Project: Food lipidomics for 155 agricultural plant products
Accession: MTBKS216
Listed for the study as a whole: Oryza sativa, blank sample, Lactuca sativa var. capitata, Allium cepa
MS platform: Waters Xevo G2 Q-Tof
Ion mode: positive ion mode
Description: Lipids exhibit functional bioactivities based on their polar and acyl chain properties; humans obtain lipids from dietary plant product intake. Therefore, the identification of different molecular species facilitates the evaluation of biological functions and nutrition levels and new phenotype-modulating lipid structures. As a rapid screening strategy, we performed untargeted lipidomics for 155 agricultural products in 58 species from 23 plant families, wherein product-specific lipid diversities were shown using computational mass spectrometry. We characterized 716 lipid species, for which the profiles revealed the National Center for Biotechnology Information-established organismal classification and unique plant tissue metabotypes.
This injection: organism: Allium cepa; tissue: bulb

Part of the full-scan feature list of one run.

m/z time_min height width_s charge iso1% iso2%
365.105 0.24 3.5e4 6 1 15 -
122.082 0.24 1.5e3 6 - - -
203.053 0.26 1.0e5 6 1 7 -
381.078 0.26 1.1e4 6 1 14 -
127.040 0.26 7.7e3 6 - - -
219.027 0.26 7.1e3 10 - - -
145.049 0.26 6.5e3 6 - - -
180.088 0.26 6.3e3 6 - - -
627.155 0.26 3.7e3 8 1 28 -
118.087 0.26 2.9e3 6 - - -
465.102 0.28 3.7e4 8 1 22 5
479.118 0.28 5.4e3 11 - - -
188.070 0.28 4.8e3 7 - - -
178.052 0.28 1.9e3 7 - - -
153.035 0.28 1.8e3 9 - - -
131.053 0.32 3.3e4 10 1 7 4
503.053 0.32 1.3e4 8 1 22 -
253.037 0.32 8.8e3 8 1 11 8
413.039 0.32 5.2e3 10 - - -
373.008 0.32 5.0e3 8 - - -
275.020 0.32 4.4e3 13 - - -
133.014 0.32 4.3e3 8 - - -
161.009 0.32 4.2e3 15 - - -
115.076 0.32 2.5e3 8 - - -
535.024 0.32 1.8e3 10 - - -
363.055 0.32 1.8e3 10 - - -
113.042 0.36 3.6e4 12 1 9 5
163.025 0.36 1.6e4 12 - - -
415.053 0.36 1.3e4 8 - - -
282.994 0.36 8.5e3 11 - - -
233.012 0.36 3.4e3 15 1 23 -
251.022 0.36 3.3e3 12 - - -
192.981 0.36 2.6e3 8 - - -
205.051 0.36 1.8e3 6 - - -
165.022 0.36 1.6e3 12 - - -
145.014 0.39 2.2e4 10 1 9 10
235.027 0.39 2.0e4 10 1 12 -
323.026 0.39 1.1e4 12 1 17 -
205.071 0.39 9.0e3 8 1 15 7
179.001 0.39 8.2e3 10 - - -
327.050 0.39 7.3e3 15 - - -
122.993 0.39 6.5e3 10 - - -
395.028 0.39 4.5e3 10 - - -
174.970 0.39 4.1e3 10 - - -
237.043 0.39 3.5e3 15 - - -
104.983 0.39 3.4e3 10 - - -
233.014 0.39 3.0e3 14 1 25 -
101.042 0.39 2.9e3 10 - - -
165.040 0.39 1.5e3 12 - - -
269.017 0.39 1.5e3 13 - - -
118.998 0.39 1.5e3 8 - - -
305.016 0.39 1.4e3 7 - - -
142.998 0.39 1.4e3 14 - - -
325.041 0.43 1.3e4 15 1 16 -
129.037 0.43 9.5e3 13 1 13 -
397.043 0.43 8.8e3 9 1 17 27
136.955 0.43 4.5e3 11 - - -
111.026 0.43 1.9e3 10 - - -
130.045 0.43 1.2e3 5 - - -
287.008 0.46 2.2e3 14 - - -
267.006 0.46 2.1e3 16 - - -
314.967 0.46 1.9e3 10 - - -
286.012 0.46 1.7e3 14 - - -
429.015 0.46 1.7e3 11 1 22 -
194.996 0.48 1.2e4 13 1 11 -
307.031 0.48 5.4e3 9 1 20 -
237.040 0.48 3.4e3 5 - - -
388.987 0.48 1.2e3 10 - - -
311.948 0.48 1.1e3 7 - - -
176.986 0.50 1.3e4 9 1 11 11
316.982 0.50 7.2e3 11 1 11 24
197.014 0.50 1.6e3 8 - - -
309.043 0.53 3.1e3 5 1 24 25
267.000 0.53 3.1e3 10 - - -
196.992 0.53 2.0e3 11 - - -
171.084 0.53 1.2e3 7 - - -
154.965 0.54 3.9e3 11 - - -
219.034 0.54 2.8e3 10 1 13 20
309.047 0.56 2.5e3 10 - - -
251.006 0.56 1.3e3 2 - - -
228.981 0.57 1.2e3 4 - - -
434.952 0.58 1.3e3 9 - - -
357.012 0.59 6.1e3 11 1 15 26
147.029 0.59 3.6e3 23 - - -
430.938 0.59 1.3e3 9 - - -
226.969 0.61 2.7e3 9 - - -
432.933 0.61 1.2e3 4 - - -
251.007 0.62 1.8e3 9 - - -
203.053 0.62 1.4e3 2 - - -
485.045 0.62 1.4e3 2 - - -
197.010 0.62 1.1e3 2 - - -
267.001 0.63 2.2e3 2 - - -
576.938 0.63 1.5e3 3 - - -
269.200 0.63 3.2e3 7 - - -
282.993 0.63 1.1e3 5 - - -
267.186 0.66 1.6e3 5 - - -
348.953 0.66 2.0e3 9 - - -
237.026 0.66 1.1e3 2 - - -
267.183 0.68 1.3e3 2 - - -
285.010 0.68 1.2e3 8 - - -
302.070 0.69 1.2e3 6 - - -
517.017 0.70 2.2e3 16 - - -
226.967 0.70 1.5e3 3 - - -
187.131 0.71 1.1e3 3 - - -
519.022 0.74 1.4e3 6 1 46 -
136.953 0.76 1.3e3 2 - - -
298.971 0.77 1.2e3 5 - - -
464.920 0.77 1.1e3 2 - - -
267.185 0.78 1.5e3 7 - - -
210.972 0.78 1.4e3 4 - - -
179.002 0.79 2.2e3 9 - - -
388.981 0.79 1.8e3 9 - - -
235.031 0.79 1.2e3 2 - - -
467.931 0.79 1.2e3 2 - - -
464.928 0.80 1.4e3 2 - - -
187.131 0.80 1.1e3 3 - - -
267.188 0.80 1.3e3 2 - - -
288.291 0.82 1.2e3 6 - - -
268.995 0.82 1.2e3 2 - - -
388.987 0.83 1.4e3 2 - - -
136.955 0.83 2.5e3 10 - - -
519.023 0.83 1.6e3 5 - - -
267.000 0.85 5.5e3 14 - - -
145.014 0.85 2.8e3 10 - - -
388.994 0.87 1.1e3 3 - - -
466.924 0.87 1.7e3 4 - - -
464.926 0.87 1.5e3 4 - - -
388.986 0.87 1.4e3 2 1 27 -
268.002 0.87 1.4e3 3 - - -
235.028 0.90 2.2e3 18 - - -
342.926 0.90 1.4e3 3 - - -
187.133 0.92 1.1e3 17 - - -
388.983 0.95 1.2e3 2 - - -
519.032 0.97 1.3e3 7 - - -
221.119 0.97 1.3e3 6 - - -
551.001 0.98 1.3e3 4 1 40 -
551.001 1.06 1.9e3 4 - - -
388.970 1.06 1.3e3 2 - - -
388.986 1.09 2.4e3 5 1 19 36
168.928 1.10 1.6e3 7 - - -
552.997 1.11 1.1e3 7 - - -
267.000 1.13 5.6e3 11 - - -
203.056 1.13 1.5e3 8 - - -
298.972 1.15 3.8e3 11 - - -
429.019 1.16 1.2e3 5 - - -
551.009 1.16 1.2e3 1 - - -
388.985 1.17 1.6e3 2 - - -
339.005 1.17 1.4e3 5 - - -
147.028 1.19 1.2e3 2 - - -
304.284 1.21 1.7e3 3 - - -
136.954 1.22 1.2e3 2 - - -
279.156 1.23 1.5e3 1 - - -
210.973 1.23 1.1e3 7 - - -
316.284 1.25 1.5e4 7 1 17 3
235.032 1.25 1.2e3 6 - - -
279.159 1.27 3.0e3 6 1 17 -
205.085 1.27 2.5e3 7 - - -
149.024 1.29 1.1e4 6 1 11 -
209.080 1.30 1.5e3 5 - - -
136.956 1.30 1.1e3 6 - - -
342.301 1.34 2.0e3 4 - - -
538.918 1.36 1.3e3 2 - - -
538.921 1.39 1.7e3 5 1 17 22
330.297 1.40 2.2e3 1 1 25 -
492.939 1.42 1.2e3 3 - - -
147.031 1.43 1.3e3 8 - - -
536.914 1.46 4.4e3 11 - - -
490.940 1.47 1.6e3 10 - - -
318.300 1.48 3.0e4 6 1 22 3
534.914 1.48 3.8e3 12 - - -
203.055 1.53 1.2e3 4 - - -
307.037 1.55 1.9e3 4 - - -
307.030 1.55 2.4e3 6 - - -
316.282 1.58 2.1e3 2 - - -
330.299 1.61 1.6e3 6 - - -
344.315 1.67 2.3e4 5 1 22 4
342.300 1.67 1.3e4 7 1 24 -
298.974 1.69 1.4e3 6 - - -
520.341 1.69 1.1e3 6 - - -
368.315 1.72 1.5e3 4 - - -
298.969 1.72 1.4e3 1 - - -
332.314 1.75 2.3e3 5 1 26 -
504.323 1.78 1.1e4 4 - - -
545.351 1.78 1.6e3 3 - - -
487.296 1.79 5.9e3 4 1 27 -
505.329 1.79 3.4e3 4 - - -
356.316 1.81 4.2e3 7 - - -
536.915 1.83 1.3e3 3 - - -
330.299 1.87 1.9e3 5 - - -
344.315 1.90 2.8e4 5 1 24 3
266.997 1.96 1.3e3 1 - - -
346.330 2.01 4.4e3 4 1 25 -
370.331 2.05 2.0e4 4 1 28 4
356.315 2.06 1.6e3 4 1 21 -
324.290 2.07 3.3e3 3 - - -
358.331 2.11 8.0e3 4 1 17 -
359.332 2.11 1.7e3 3 - - -
184.076 2.14 1.1e3 5 - - -
588.368 2.15 1.7e3 4 1 31 -
383.317 2.15 1.1e3 5 - - -
